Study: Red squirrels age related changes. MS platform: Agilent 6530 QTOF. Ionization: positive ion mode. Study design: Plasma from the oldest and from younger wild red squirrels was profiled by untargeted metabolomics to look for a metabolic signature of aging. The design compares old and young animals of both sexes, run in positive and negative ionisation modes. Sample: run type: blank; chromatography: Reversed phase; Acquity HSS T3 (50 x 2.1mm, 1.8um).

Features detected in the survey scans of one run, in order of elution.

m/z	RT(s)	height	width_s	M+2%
319.182	386	4.9e3	5	-
203.139	387	3.4e3	5	-
375.189	388	4.5e3	5	-
255.657	390	2.2e4	4	-
421.257	390	1.6e4	4	-
114.129	390	1.2e4	5	-
246.652	390	3.3e3	5	-
90.056	390	1.9e4	6	-
385.128	390	6.4e3	7	-
380.172	390	3.7e3	6	-
171.100	392	7.0e3	7	-
146.062	392	4.1e3	4	-
597.338	392	1.2e4	4	8
508.290	392	1.1e4	4	-
318.146	392	4.6e3	5	-
290.166	392	4.2e3	5	-
388.220	395	4.3e3	4	-
126.977	396	3.5e3	7	-
529.093	398	8.9e3	4	18
529.096	399	7.6e3	4	21
619.291	400	4.6e3	5	-
236.114	400	3.9e3	5	-
668.373	401	2.1e4	4	9
460.544	401	4.5e3	5	-
353.665	401	4.4e3	5	-
345.683	401	3.1e3	5	-
116.070	402	3.6e3	8	-
390.195	402	1.1e4	6	-
153.128	402	3.6e3	5	-
779.382	402	3.5e3	6	16
265.788	403	3.8e3	7	-
340.199	403	6.2e3	4	-
211.131	403	4.8e3	4	-
742.352	404	9.6e3	4	12
369.132	404	9.9e3	6	-
364.177	404	7.3e3	6	-
329.140	405	5.7e3	6	-
311.129	405	3.1e3	7	-
139.112	407	1.2e4	5	-
220.134	407	6.6e3	4	-
461.747	408	3.1e3	5	-
461.497	408	3.5e3	5	-
243.134	409	3.6e3	7	-
126.979	411	3.5e3	35	-
167.014	413	3.0e3	24	-
183.063	414	7.8e3	5	-
381.698	414	5.0e3	4	-
143.069	415	3.2e3	6	-
396.893	417	7.9e3	5	-
397.224	417	4.9e3	5	-
255.129	418	7.2e3	5	-
377.142	418	7.2e3	4	-
255.127	419	7.2e3	5	-
500.594	420	6.1e3	4	-
375.701	420	3.4e3	4	-
375.949	421	3.2e3	4	-
264.196	422	1.1e4	4	-
363.164	423	1.0e4	6	-
378.213	425	1.2e4	4	-
156.102	426	3.2e3	5	-
385.246	427	4.8e3	5	-
528.793	427	1.0e4	5	-
215.131	428	5.0e3	4	-
183.078	429	4.4e3	5	-
458.215	430	3.1e3	5	-
297.139	431	6.0e3	5	-
332.666	435	6.2e3	5	-
260.011	437	4.4e3	5	-
375.699	437	5.9e3	4	-
375.949	437	4.9e3	4	-
500.594	438	7.5e3	4	-
279.171	442	6.1e3	3	-
584.807	443	1.1e4	5	-
158.005	443	4.0e3	196	-
167.013	445	3.5e3	35	-
215.126	446	1.2e4	5	-
347.161	446	4.8e3	4	-
501.251	448	1.8e4	4	-
283.008	452	1.1e4	5	96
587.262	452	3.8e3	4	-
473.885	452	3.5e3	4	-
652.805	453	5.2e3	5	-
562.771	453	4.3e3	4	-
284.136	453	3.5e3	5	-
228.064	453	1.9e4	6	-
283.133	453	1.9e4	5	-
375.518	453	1.7e4	4	-
329.140	453	1.2e4	5	-
311.129	453	6.0e3	5	-
182.565	453	3.5e3	5	-
447.585	455	4.1e3	29	-
189.102	456	3.8e3	5	-
408.578	456	3.2e3	4	-
215.125	458	6.1e3	9	-
538.784	460	1.6e4	4	-
353.523	460	8.7e3	4	-
329.670	460	4.8e3	4	-
447.250	463	5.6e3	36	-
377.147	465	3.9e3	4	-
264.197	465	4.4e3	6	-
284.056	467	3.9e3	5	-
158.999	467	3.0e3	84	-
147.058	468	1.8e4	5	-
146.061	468	6.7e3	5	-
211.145	469	9.8e3	6	-
585.288	471	3.2e3	5	-
210.111	472	6.5e3	5	-
170.117	472	6.1e3	5	-
188.128	472	3.4e3	5	-
334.691	473	9.1e3	4	-
244.138	473	4.2e3	5	-
421.170	473	6.0e3	5	-
221.079	473	3.6e3	5	-
419.954	476	9.2e3	5	-
419.704	476	1.0e4	5	-
513.611	476	7.2e3	4	-
178.087	476	6.0e3	6	-
178.089	477	4.9e3	6	-
559.270	477	4.1e3	5	-
402.235	478	3.6e3	5	-
279.171	478	3.4e3	5	-
385.208	478	3.3e3	5	-
407.190	478	1.3e4	5	-
450.744	481	5.2e3	4	-
431.745	481	3.4e3	4	-
211.145	482	1.1e4	4	-
589.889	482	3.7e3	5	-
268.191	483	5.2e3	5	-
331.093	483	3.4e3	5	-
116.029	483	3.1e3	75	-
205.091	484	6.8e3	4	-
402.473	484	5.3e3	6	-
409.181	484	3.4e3	4	-
402.468	484	5.4e3	5	-
128.107	484	3.6e3	8	-
240.097	485	3.2e3	5	-
238.100	485	8.5e3	5	-
402.222	485	5.6e3	5	-
405.625	485	3.3e3	7	-
506.781	486	1.7e4	6	-
405.226	486	1.1e4	5	-
405.025	486	1.1e4	5	-
674.371	486	7.0e3	5	-
405.426	486	7.0e3	5	-
622.054	487	1.3e4	5	-
621.804	487	1.0e4	4	-
613.269	489	3.2e3	4	-
196.131	493	1.0e4	4	-
174.149	493	9.8e3	5	-
156.138	493	9.4e3	5	-
260.679	494	2.1e4	4	-
419.241	494	1.3e4	5	5
210.125	494	7.9e3	5	-
366.843	494	5.7e3	5	-
278.157	494	3.8e3	5	-
158.998	494	3.1e3	17	-
541.778	495	1.0e4	4	-
253.641	495	8.2e3	5	-
211.144	495	7.8e3	5	-
568.786	496	3.6e3	4	-
569.038	497	4.4e3	4	-
379.206	497	3.3e3	6	-
378.541	498	1.4e4	4	-
253.098	498	4.0e3	5	-
488.764	501	4.6e3	5	-
225.111	504	4.0e3	5	-
307.114	504	4.6e3	4	-
384.834	505	1.0e4	5	-
244.664	505	1.0e4	5	-
306.133	505	7.8e3	5	-
288.204	505	5.1e3	4	-
349.649	505	4.2e3	5	-
576.746	505	4.0e3	5	-
611.257	505	3.5e3	6	-
284.886	505	3.4e3	4	-
488.319	506	8.9e3	5	5
374.848	506	8.5e3	5	-
297.128	506	7.3e3	5	-
568.762	506	6.5e3	5	-
384.499	506	6.2e3	5	-
571.769	506	6.0e3	4	-
397.186	506	3.2e3	4	-
406.190	506	3.1e3	5	-
562.277	507	3.4e3	6	-
157.086	507	5.9e3	6	-
197.079	508	1.2e4	5	-
352.166	509	9.1e3	5	-
264.085	509	6.1e3	5	-
430.490	514	4.7e3	4	-
430.742	514	4.6e3	6	-
130.065	515	1.2e4	5	-
128.026	515	4.5e3	5	-
198.053	516	2.0e4	5	-
318.182	516	6.8e3	5	-
544.194	517	1.4e4	3	9
203.079	518	5.7e3	8	-
182.565	518	1.8e4	9	5
480.213	518	1.2e4	8	8
213.566	518	3.6e3	9	-
234.079	519	9.2e3	9	-
386.636	519	7.1e3	7	-
221.133	519	3.5e3	6	-
265.123	519	2.0e4	5	-
271.080	519	1.4e4	5	-
385.106	519	8.7e3	5	-
301.144	519	7.6e3	6	-
347.152	519	6.4e3	5	-
885.334	519	5.3e3	4	-
237.128	519	4.3e3	5	-
355.687	519	4.1e3	5	-
539.193	520	1.8e4	6	-
366.126	520	1.7e4	6	-
299.164	520	1.2e4	6	-
297.149	520	6.7e3	5	-
747.210	520	4.0e3	6	-
632.334	520	6.0e3	4	-
737.255	520	4.5e3	6	-
447.075	520	3.1e3	9	-
492.279	521	6.3e3	4	-
212.085	521	4.1e3	9	-
183.067	521	4.6e3	9	-
427.091	522	8.0e3	8	35
431.103	522	4.8e3	10	-
773.232	522	4.3e3	8	45
304.211	522	4.9e3	5	-
465.195	522	3.9e3	6	-
347.091	524	9.7e3	4	-
296.071	524	1.3e4	5	-
347.089	525	1.1e4	4	-
228.064	525	3.4e3	5	-
446.260	526	3.6e3	5	-
451.216	527	1.1e4	5	5
616.293	529	4.4e3	4	-
527.781	530	2.2e4	5	-
527.530	530	1.7e4	5	-
703.038	530	6.6e3	5	-
528.281	530	6.2e3	5	-
227.106	532	5.8e3	3	-
241.106	533	4.4e3	9	-
238.107	534	3.5e3	5	-
531.757	536	1.4e4	4	-
590.032	540	6.1e3	4	-
589.781	540	4.7e3	5	-
506.759	542	3.2e3	6	-
285.148	544	1.8e4	6	-
235.088	544	7.1e3	5	-
349.164	544	4.3e3	4	-
366.192	544	2.2e4	4	-
285.150	544	1.7e4	5	-
719.305	544	1.1e4	4	13
241.158	544	8.3e3	5	-
367.194	544	5.7e3	5	-
349.167	544	3.6e3	5	-
456.590	547	7.1e3	5	-
632.301	550	3.4e3	4	-
467.256	551	5.6e3	5	-
467.005	551	5.3e3	6	-
373.122	552	1.8e4	5	7
411.719	553	1.1e4	6	-
507.236	554	4.4e3	5	-
675.816	554	3.4e3	4	-
643.331	558	9.5e3	5	-
512.901	559	1.3e4	5	-
779.839	559	1.1e4	4	-
372.202	559	9.5e3	4	-
391.173	559	3.5e3	4	-
394.665	559	3.4e3	4	-
520.229	559	1.9e4	4	-
743.394	559	1.2e4	5	11
525.550	559	8.6e3	5	-
394.415	559	3.9e3	5	-
393.553	559	3.1e3	5	-
648.997	560	3.4e3	5	-
509.220	564	3.6e3	6	-
712.404	565	5.2e3	5	-
483.924	566	3.8e3	6	-
538.778	568	1.4e4	4	-
538.529	568	1.1e4	4	-
495.242	570	1.1e4	4	7
490.283	570	4.0e3	4	-
578.295	570	1.8e4	5	-
489.256	570	6.2e3	4	-
481.760	571	2.0e4	4	-
181.086	571	7.1e3	6	-
462.837	571	5.7e3	5	-
463.237	571	5.4e3	5	-
221.080	571	9.7e3	5	-
249.118	575	4.4e3	4	-
372.158	576	6.1e3	6	40
372.161	577	6.6e3	5	38
308.053	577	3.4e3	4	-
733.330	578	2.1e4	5	-
308.051	578	3.4e3	6	-
496.549	578	3.5e3	5	-
763.049	579	4.4e3	5	-
915.660	580	3.2e3	6	-
915.857	580	3.1e3	6	-
763.215	580	4.9e3	5	-
176.071	580	3.1e3	7	-
460.735	584	1.8e4	6	-
204.106	584	3.6e3	6	-
873.875	586	8.5e3	4	-
582.919	586	5.8e3	4	-
518.768	593	3.2e3	5	-
242.131	595	1.1e4	6	33
498.725	596	7.5e3	4	-
554.284	597	1.2e4	4	-
514.028	598	8.7e3	6	-
513.777	598	7.4e3	5	-
471.737	598	4.3e3	5	-
287.204	599	3.9e3	4	-
211.131	603	1.3e4	5	-
651.005	603	1.1e4	5	-
510.767	603	6.6e3	4	-
199.127	605	6.3e3	4	-
159.537	606	3.9e3	4	-
539.268	608	6.3e3	4	-
406.693	608	4.0e3	5	-
280.183	608	3.2e3	4	-
362.676	609	1.9e4	5	-
244.664	609	1.5e4	5	-
488.321	609	1.4e4	5	5
422.528	609	1.4e4	5	-
313.156	609	1.3e4	6	-
412.543	609	9.4e3	5	-
313.406	609	9.0e3	5	-
353.671	609	8.8e3	5	-
462.733	609	8.6e3	5	-
628.312	609	8.6e3	5	-
406.201	609	8.3e3	5	-
288.204	609	7.9e3	5	-
625.303	609	7.7e3	5	-
633.288	609	6.9e3	5	-
632.788	609	5.2e3	5	-
401.289	609	4.7e3	5	-
453.729	609	3.4e3	5	-
724.341	609	3.8e3	5	16
422.194	610	8.5e3	6	-
241.115	610	3.8e3	5	-
199.095	611	4.7e3	5	-
330.228	612	3.5e3	5	-
271.131	613	3.6e3	3	-
503.307	613	1.9e4	4	6
274.140	614	4.5e3	5	-
163.133	614	1.1e4	5	-
107.070	614	3.7e3	6	-
486.745	615	3.9e3	6	-
486.493	616	3.4e3	6	-
678.083	618	4.1e3	5	-
677.831	618	3.1e3	5	-
205.084	619	6.4e3	5	-
278.212	619	6.3e3	5	-
463.730	621	6.5e3	8	-
904.466	622	4.2e3	8	24
229.142	623	1.5e4	6	3
327.477	623	1.4e4	5	-
207.159	623	3.6e3	6	-
811.373	623	3.5e3	5	19
498.696	623	3.4e3	5	-
942.467	624	1.1e4	4	19
483.725	624	7.7e3	4	-
132.102	624	7.5e3	5	-
884.441	624	7.5e3	6	-
406.191	624	6.3e3	5	-
884.638	624	6.1e3	6	-
884.241	624	5.4e3	6	-
462.733	624	5.4e3	5	-
490.712	624	5.1e3	5	-
884.839	624	4.9e3	6	-
737.200	624	4.0e3	6	-
521.260	625	4.7e3	5	-
521.511	625	3.1e3	5	-
126.978	627	5.2e3	137	-
606.826	631	1.2e4	5	-
606.575	632	9.7e3	5	-
229.141	632	1.1e4	5	-
629.568	632	8.5e3	6	-
486.450	633	7.1e3	5	-
503.856	633	6.6e3	6	-
629.319	633	6.1e3	5	-
504.057	633	5.5e3	5	-
503.658	633	5.5e3	5	-
607.811	633	1.3e4	5	-
607.562	633	9.7e3	6	-
486.650	633	6.0e3	6	-
486.251	633	4.9e3	7	-
608.311	633	4.4e3	6	-
486.850	633	3.3e3	5	-
285.131	634	6.3e3	5	-
486.248	634	5.1e3	7	-
271.165	636	4.3e3	6	-
189.078	636	4.2e3	8	-
130.065	636	1.3e4	6	-
172.076	636	6.8e3	6	-
212.069	637	1.1e4	5	-
237.103	641	1.4e4	5	-
277.096	641	1.2e4	5	-
255.114	641	1.1e4	5	-
357.134	642	4.1e3	5	-
362.089	642	1.2e4	5	8
